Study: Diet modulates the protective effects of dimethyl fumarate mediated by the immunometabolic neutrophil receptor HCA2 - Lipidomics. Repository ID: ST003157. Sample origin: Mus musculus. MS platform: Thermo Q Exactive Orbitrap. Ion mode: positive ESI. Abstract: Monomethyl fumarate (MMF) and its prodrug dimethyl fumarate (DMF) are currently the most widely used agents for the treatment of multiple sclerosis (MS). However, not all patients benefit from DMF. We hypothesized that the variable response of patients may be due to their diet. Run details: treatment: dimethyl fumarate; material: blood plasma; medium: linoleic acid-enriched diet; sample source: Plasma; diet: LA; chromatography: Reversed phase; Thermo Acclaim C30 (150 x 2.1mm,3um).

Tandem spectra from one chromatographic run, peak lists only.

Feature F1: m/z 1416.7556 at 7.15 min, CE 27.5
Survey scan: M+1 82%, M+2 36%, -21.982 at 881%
> (1087.692 100)
> (352.065 26)
> (146.983 23)
> (995.500 16)
> (1321.664 16)
> (338.082 14)
> (273.815 14)
> (103.117 13)

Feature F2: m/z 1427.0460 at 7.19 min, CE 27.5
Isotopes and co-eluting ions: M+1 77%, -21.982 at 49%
> (540.477 100)
> (664.471 66)
> (146.982 35)
> (543.439 33)
> (723.539 23)
> (726.508 22)
> (1412.823 16)
> (1140.849 14)
> (970.061 14)
> (190.033 13)
> (145.948 13)
> (541.481 12)

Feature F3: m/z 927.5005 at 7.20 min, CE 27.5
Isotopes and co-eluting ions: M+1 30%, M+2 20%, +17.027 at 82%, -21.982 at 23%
> (540.477 100)
> (664.467 99)
> (91.951 80)
> (723.542 57)
> (89.060 45)
> (146.982 38)
> (309.280 32)
> (264.940 31)
> (497.328 30)
> (695.284 29)
> (787.885 28)
> (795.405 27)
> (104.941 26)
> (723.663 26)
> (77.959 25)
> (79.943 23)
> (65.882 22)

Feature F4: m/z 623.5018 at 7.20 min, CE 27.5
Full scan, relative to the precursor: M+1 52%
> (91.948 100)
> (91.955 88)
> (95.086 69)
> (91.055 57)
> (81.070 56)
> (119.086 50)
> (67.055 49)
> (337.272 34)
> (109.101 32)
> (503.894 29)
> (108.006 28)
> (129.958 27)

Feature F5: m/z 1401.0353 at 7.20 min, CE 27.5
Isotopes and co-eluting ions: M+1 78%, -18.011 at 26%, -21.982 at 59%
> (540.477 100)
> (664.470 57)
> (146.982 28)
> (723.542 26)
> (1207.451 26)
> (842.134 25)
> (272.286 23)
> (858.107 22)

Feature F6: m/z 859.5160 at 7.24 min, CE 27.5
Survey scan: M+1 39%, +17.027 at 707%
> (91.949 100)
> (540.478 94)
> (664.468 72)
> (91.955 39)
> (86.097 28)
> (551.419 23)
> (342.875 22)
> (133.085 20)
> (330.935 19)
> (156.152 18)
> (84.927 17)

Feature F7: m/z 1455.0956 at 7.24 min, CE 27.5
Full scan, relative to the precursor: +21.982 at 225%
> (184.074 100)
> (146.982 13)
> (594.461 12)
> (593.457 11)
> (517.609 8)
> (104.947 7)
> (616.826 7)
> (257.067 7)

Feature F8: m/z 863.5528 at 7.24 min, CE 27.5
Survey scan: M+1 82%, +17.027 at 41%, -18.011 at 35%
> (91.950 100)
> (86.097 39)
> (146.982 38)
> (728.851 35)
> (263.062 30)
> (288.974 27)
> (124.865 23)

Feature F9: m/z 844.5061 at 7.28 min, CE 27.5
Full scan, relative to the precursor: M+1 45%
> (593.456 100)
> (146.982 54)
> (86.097 32)
> (184.074 31)
> (717.450 30)
> (776.520 17)
> (571.473 9)
> (285.244 8)
> (65.939 5)
> (91.954 5)

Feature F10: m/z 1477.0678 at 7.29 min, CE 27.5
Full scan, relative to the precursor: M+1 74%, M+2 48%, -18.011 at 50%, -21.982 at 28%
> (540.477 100)
> (664.465 60)
> (593.453 51)
> (717.446 31)
> (723.533 30)
> (146.983 26)
> (776.510 25)
> (1148.654 23)
> (810.586 19)
> (122.031 18)
> (166.829 18)
> (524.752 17)
> (299.883 17)

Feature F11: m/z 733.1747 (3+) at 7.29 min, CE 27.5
> (309.280 100)
> (184.074 99)
> (185.077 26)
> (310.284 22)
> (186.078 21)
> (2083.536 7)
> (177.112 7)
> (2126.101 6)
> (810.889 6)

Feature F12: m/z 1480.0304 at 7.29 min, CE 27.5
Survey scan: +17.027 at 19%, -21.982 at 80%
> (593.452 100)
> (146.983 67)
> (717.448 38)
> (1315.282 32)
> (273.761 31)
> (543.445 30)
> (698.945 29)
> (303.070 25)

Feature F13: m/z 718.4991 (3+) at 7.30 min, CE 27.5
> (309.280 100)
> (310.283 17)
> (594.462 14)
> (184.074 8)
> (554.904 6)
> (177.113 6)
> (2095.417 5)
> (1821.642 5)
> (1309.206 5)
> (358.627 5)
> (353.645 5)
> (499.626 5)
> (497.093 4)
> (455.072 4)
> (591.642 4)
> (628.905 4)

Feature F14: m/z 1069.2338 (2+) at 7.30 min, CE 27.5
> (309.280 100)
> (310.284 12)
> (375.201 11)
> (1412.789 11)
> (2085.776 10)
> (635.082 10)
> (1266.735 9)
> (739.599 9)
> (790.951 8)
> (741.551 8)
> (352.305 7)
> (184.074 7)
> (483.664 7)
> (177.112 7)
> (274.862 7)
> (297.317 7)
> (172.423 5)

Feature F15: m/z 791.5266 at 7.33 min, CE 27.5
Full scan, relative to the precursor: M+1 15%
> (540.477 100)
> (91.951 44)
> (664.470 44)
> (86.097 27)
> (146.982 19)
> (723.540 14)
> (184.075 8)
> (69.928 5)

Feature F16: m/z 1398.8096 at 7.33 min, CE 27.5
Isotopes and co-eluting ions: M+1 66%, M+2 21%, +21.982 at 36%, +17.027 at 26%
> (204.088 100)
> (186.077 66)
> (262.254 51)
> (264.271 41)
> (126.056 40)
> (333.999 32)
> (261.713 32)
> (1012.976 32)
> (422.937 30)
> (991.186 29)
> (391.865 28)
> (169.162 24)
> (138.056 24)
> (150.027 24)

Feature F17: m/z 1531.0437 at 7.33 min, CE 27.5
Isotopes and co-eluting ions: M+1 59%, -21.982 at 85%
> (593.452 100)
> (146.982 66)
> (184.074 58)
> (594.462 44)
> (717.446 40)
> (1116.250 30)
> (1244.244 30)
> (411.150 27)
> (192.734 27)
> (345.030 26)
> (109.507 26)
> (211.209 25)
> (153.994 24)

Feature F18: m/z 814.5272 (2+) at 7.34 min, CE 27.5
> (184.074 100)
> (631.478 90)
> (755.483 82)
> (1271.191 29)
> (637.849 27)
> (635.384 25)
> (705.781 24)
> (399.732 24)
> (259.430 21)
> (210.232 21)
> (309.280 21)
> (146.981 15)
> (131.494 12)
> (113.595 11)

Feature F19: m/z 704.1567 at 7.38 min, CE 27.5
> (184.074 100)

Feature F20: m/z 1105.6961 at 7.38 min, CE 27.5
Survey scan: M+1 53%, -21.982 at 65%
> (1105.703 100)
> (91.954 34)
> (902.620 13)
> (1013.057 12)
> (437.851 12)
> (911.399 11)
> (351.180 11)
> (398.692 11)
> (272.710 11)
> (550.142 10)
> (111.917 10)
> (101.975 9)

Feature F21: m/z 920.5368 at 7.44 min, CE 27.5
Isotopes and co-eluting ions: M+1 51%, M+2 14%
> (669.488 100)
> (146.982 41)
> (86.097 29)
> (793.484 22)
> (852.557 12)
> (647.505 8)
> (91.953 7)
> (669.372 4)

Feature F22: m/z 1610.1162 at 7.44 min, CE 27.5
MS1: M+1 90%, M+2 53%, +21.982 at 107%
> (184.074 100)
> (569.454 5)
> (1562.864 5)
> (988.200 4)
> (938.990 4)
> (527.320 4)
> (780.571 4)

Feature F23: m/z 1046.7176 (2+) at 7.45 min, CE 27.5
> (309.280 100)
> (310.283 15)
> (888.150 6)
> (177.112 6)
> (861.309 6)
> (201.862 5)
> (313.422 5)
> (314.298 4)

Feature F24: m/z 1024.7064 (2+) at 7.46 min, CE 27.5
> (309.279 100)
> (752.528 25)
> (693.453 21)
> (569.456 14)
> (146.982 8)
> (309.310 8)
> (619.860 7)
> (658.562 7)
> (587.341 7)
> (493.121 6)
> (310.285 6)
> (288.620 5)
> (164.028 5)
> (188.515 5)

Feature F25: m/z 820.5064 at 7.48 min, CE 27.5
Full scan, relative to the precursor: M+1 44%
> (146.982 100)
> (569.456 78)
> (86.097 39)
> (693.449 36)
> (547.474 29)
> (752.522 21)
> (637.481 13)
> (91.951 12)
> (377.268 6)
> (761.470 6)

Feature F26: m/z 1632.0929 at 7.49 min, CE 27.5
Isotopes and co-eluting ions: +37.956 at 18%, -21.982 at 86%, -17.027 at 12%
> (669.486 100)
> (619.471 93)
> (620.476 70)
> (670.493 62)
> (146.982 46)
> (793.482 39)
> (743.470 35)
> (1460.385 34)
> (184.073 34)
> (565.011 30)
> (752.537 30)
> (1083.317 29)
> (232.085 23)
> (275.204 22)
> (192.102 19)
> (142.226 17)
> (161.625 17)
> (154.529 15)
> (117.849 14)
> (112.411 14)

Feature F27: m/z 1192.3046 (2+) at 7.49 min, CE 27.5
> (619.476 100)
> (669.495 87)
> (569.460 78)
> (752.520 77)
> (743.472 67)
> (693.452 54)
> (802.539 51)
> (569.979 33)

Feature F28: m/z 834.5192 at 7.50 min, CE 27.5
> (184.074 100)
> (91.952 38)
> (185.077 30)
> (569.458 24)
> (186.079 21)
> (146.982 19)
> (86.097 11)
> (693.448 7)
> (711.772 7)
> (220.859 6)
> (160.947 5)
> (118.093 5)
> (325.140 5)

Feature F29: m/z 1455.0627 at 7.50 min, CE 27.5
> (569.453 100)
> (146.982 81)
> (707.502 52)
> (1228.892 52)
> (531.300 50)
> (499.679 49)
> (164.942 46)
> (185.026 45)
> (353.355 43)
> (452.383 40)
> (106.856 37)

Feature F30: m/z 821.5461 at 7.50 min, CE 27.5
> (146.982 100)
> (570.461 69)
> (86.097 40)
> (694.452 27)
> (753.530 24)
> (548.475 20)
> (638.482 13)
> (91.953 11)
> (569.456 10)
> (762.479 7)
> (87.100 6)
> (147.986 6)
> (602.755 5)

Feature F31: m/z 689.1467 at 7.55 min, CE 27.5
> (184.074 100)

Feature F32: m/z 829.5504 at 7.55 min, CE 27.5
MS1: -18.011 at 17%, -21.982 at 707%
> (184.074 100)
> (146.982 59)
> (646.491 50)
> (86.097 31)
> (91.951 19)
> (645.482 9)
> (337.277 5)
> (185.078 5)
> (594.701 5)
> (331.796 4)
> (149.931 4)
> (386.879 4)

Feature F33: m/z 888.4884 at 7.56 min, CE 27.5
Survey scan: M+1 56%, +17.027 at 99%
> (146.983 100)
> (569.457 84)
> (91.951 67)
> (86.097 41)
> (620.474 36)
> (752.520 34)
> (693.452 27)
> (547.475 23)
> (433.915 19)
> (579.344 17)
> (375.288 16)
> (306.929 15)
> (199.808 14)
> (669.628 14)
> (226.224 14)

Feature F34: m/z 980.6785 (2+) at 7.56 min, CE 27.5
> (309.279 100)
> (310.284 13)
> (931.829 10)
> (816.639 8)
> (481.498 7)
> (396.171 6)
> (274.822 6)
> (331.650 6)
> (230.709 6)
> (203.216 5)
> (177.112 4)
> (159.831 4)

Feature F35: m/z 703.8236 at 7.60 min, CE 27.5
> (184.074 100)
> (91.951 10)
> (309.281 10)
> (185.078 7)
> (186.079 5)

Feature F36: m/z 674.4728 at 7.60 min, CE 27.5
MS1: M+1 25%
> (91.954 100)
> (309.279 41)
> (104.142 24)
> (140.859 22)
> (83.090 20)

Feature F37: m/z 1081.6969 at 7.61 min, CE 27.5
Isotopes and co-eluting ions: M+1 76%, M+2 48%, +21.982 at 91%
> (204.088 100)
> (91.949 88)
> (186.077 59)
> (264.270 52)
> (693.098 35)
> (259.830 33)
> (334.657 31)
> (510.207 31)
> (341.831 30)
> (398.662 30)
> (113.074 30)
> (90.903 28)
> (78.876 27)

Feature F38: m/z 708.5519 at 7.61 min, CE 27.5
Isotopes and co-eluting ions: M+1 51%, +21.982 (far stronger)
> (184.074 100)
> (91.949 11)
> (185.078 5)
> (407.044 5)
> (209.764 4)

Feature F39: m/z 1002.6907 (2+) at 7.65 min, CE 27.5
> (309.279 100)
> (310.282 15)
> (177.113 5)
> (1410.513 5)
> (1519.863 5)
> (811.267 4)

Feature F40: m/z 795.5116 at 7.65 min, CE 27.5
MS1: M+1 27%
> (184.074 100)
> (162.956 73)
> (86.097 47)
> (91.954 41)
> (186.079 18)
> (185.077 17)
> (343.860 14)
> (140.014 14)
> (64.902 13)
> (187.859 13)
> (169.187 13)
> (130.005 12)
> (176.833 12)
